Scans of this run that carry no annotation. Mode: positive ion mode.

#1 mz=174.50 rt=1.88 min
59.0665 = 144, 60.0799 = 99, 70.0641 = 339, 80.9463 = 290, 82.9432 = 100, 84.0789 = 122, 85.0272 = 182, 90.9755 = 128, 103.0381 = 168, 110.0689 = 102, 118.0849 = 571, 130.0473 = 107, 130.0855 = 93, 157.0958 = 288, 162.1108 = 999, 163.0523 = 113, 163.1129 = 104, 171.0757 = 94

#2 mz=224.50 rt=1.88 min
80.9463 = 239, 82.9431 = 83, 90.9744 = 121, 96.9204 = 49, 144.1002 = 152, 145.1018 = 48, 149.0212 = 97, 157.0957 = 65, 158.9624 = 63, 162.0489 = 85, 177.0573 = 61, 191.0392 = 89, 203.0510 = 999, 204.0552 = 162, 205.0604 = 54, 205.1578 = 156, 219.1732 = 74, 220.1813 = 54

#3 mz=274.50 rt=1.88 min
80.9478 = 486, 82.9445 = 230, 90.9759 = 140, 96.9222 = 130, 104.9927 = 116, 135.0029 = 141, 149.0238 = 999, 150.0268 = 127, 158.9636 = 148, 162.0505 = 362, 164.9225 = 116, 196.8668 = 115, 203.0539 = 799, 205.0859 = 124, 216.9238 = 253, 225.0347 = 180, 226.9520 = 118, 258.1135 = 120

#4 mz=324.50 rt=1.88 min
80.9479 = 484, 82.9447 = 154, 90.9761 = 81, 96.9214 = 92, 135.0025 = 74, 138.9070 = 127, 140.9039 = 77, 162.0503 = 245, 164.9219 = 141, 174.0137 = 70, 191.0408 = 215, 196.8672 = 98, 198.8641 = 76, 203.0540 = 999, 204.0555 = 148, 206.8957 = 86, 216.9240 = 258, 218.9193 = 110

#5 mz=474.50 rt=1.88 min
80.9459 = 656, 162.0499 = 787, 191.0397 = 440, 196.8640 = 464, 198.8606 = 588, 203.0518 = 480, 206.8943 = 380, 216.9223 = 999, 218.9211 = 448, 222.8747 = 317, 226.9517 = 547, 254.8245 = 610, 256.8205 = 791, 258.8157 = 367, 314.7801 = 322, 341.0183 = 846, 429.0864 = 429, 445.1202 = 665

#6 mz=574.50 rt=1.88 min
96.9203 = 295, 162.0491 = 534, 191.0403 = 632, 196.8650 = 472, 198.8609 = 342, 216.9210 = 749, 218.9201 = 296, 226.9500 = 342, 232.8952 = 345, 254.8223 = 679, 256.8191 = 999, 258.8163 = 470, 264.8528 = 284, 270.7978 = 271, 338.9143 = 280, 372.7357 = 476, 374.7345 = 295, 376.7331 = 310

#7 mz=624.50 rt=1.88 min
191.0407 = 393, 203.0502 = 526, 216.9230 = 433, 254.8252 = 667, 256.8188 = 894, 258.8175 = 385, 314.7835 = 270, 355.0688 = 685, 372.7384 = 427, 374.7364 = 297, 428.6988 = 274, 430.6927 = 560, 432.6942 = 562, 488.6535 = 446, 490.6507 = 335, 610.1843 = 999, 611.1835 = 669, 612.1804 = 398

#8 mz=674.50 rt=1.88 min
162.0499 = 226, 191.0403 = 278, 203.0520 = 999, 216.9219 = 387, 219.0274 = 302, 254.8232 = 586, 256.8216 = 709, 258.8141 = 318, 272.7940 = 212, 372.7414 = 332, 374.7336 = 236, 429.0916 = 234, 430.6957 = 307, 432.6956 = 321, 486.6601 = 249, 488.6586 = 582, 500.6785 = 209, 548.6069 = 213

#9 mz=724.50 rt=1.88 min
191.0396 = 211, 203.0536 = 999, 216.9257 = 242, 219.0280 = 241, 254.8262 = 234, 372.7417 = 230, 383.1187 = 212, 430.6976 = 212, 432.6953 = 203, 526.7760 = 175, 546.6189 = 228, 548.6060 = 273, 550.6026 = 184, 560.6379 = 180, 588.7366 = 205, 714.6887 = 180, 717.8288 = 250, 722.7314 = 193

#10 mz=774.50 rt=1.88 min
203.0490 = 638, 430.6939 = 611, 432.6886 = 575, 488.6535 = 604, 546.6090 = 627, 548.6091 = 675, 550.6091 = 606, 604.5721 = 651, 606.5645 = 936, 608.5635 = 998, 622.5405 = 486, 662.5284 = 501, 664.5303 = 999, 666.5186 = 695, 668.5189 = 474, 680.5033 = 485, 682.4921 = 583, 724.4828 = 434

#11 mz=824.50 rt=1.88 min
203.0507 = 999, 219.0252 = 416, 490.6518 = 316, 640.5251 = 340, 664.5337 = 726, 666.5284 = 457, 668.5192 = 305, 726.4792 = 369, 778.4543 = 344, 780.4446 = 547, 782.4428 = 761, 784.4347 = 534, 786.4400 = 330, 801.5888 = 310, 802.4241 = 590, 808.7082 = 334, 812.3907 = 330, 816.3824 = 322

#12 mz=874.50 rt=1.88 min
203.0513 = 633, 219.0270 = 366, 548.6113 = 336, 662.5243 = 369, 680.4988 = 347, 778.4507 = 503, 780.4448 = 783, 782.4464 = 812, 784.4352 = 514, 786.4365 = 345, 790.4546 = 337, 794.4349 = 347, 796.4216 = 716, 798.4201 = 999, 800.4277 = 537, 804.4109 = 370, 859.5715 = 440, 866.7422 = 333

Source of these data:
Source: Homo sapiens
MS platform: TripleTOF 5600+
Clinical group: NASH with hepatocellular carcinoma
Material: serum
Method: SWATH positive mode
Project: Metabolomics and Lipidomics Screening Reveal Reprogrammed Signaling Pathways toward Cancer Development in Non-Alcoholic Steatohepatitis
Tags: NASH, HCC, Cancer, Metabolomics
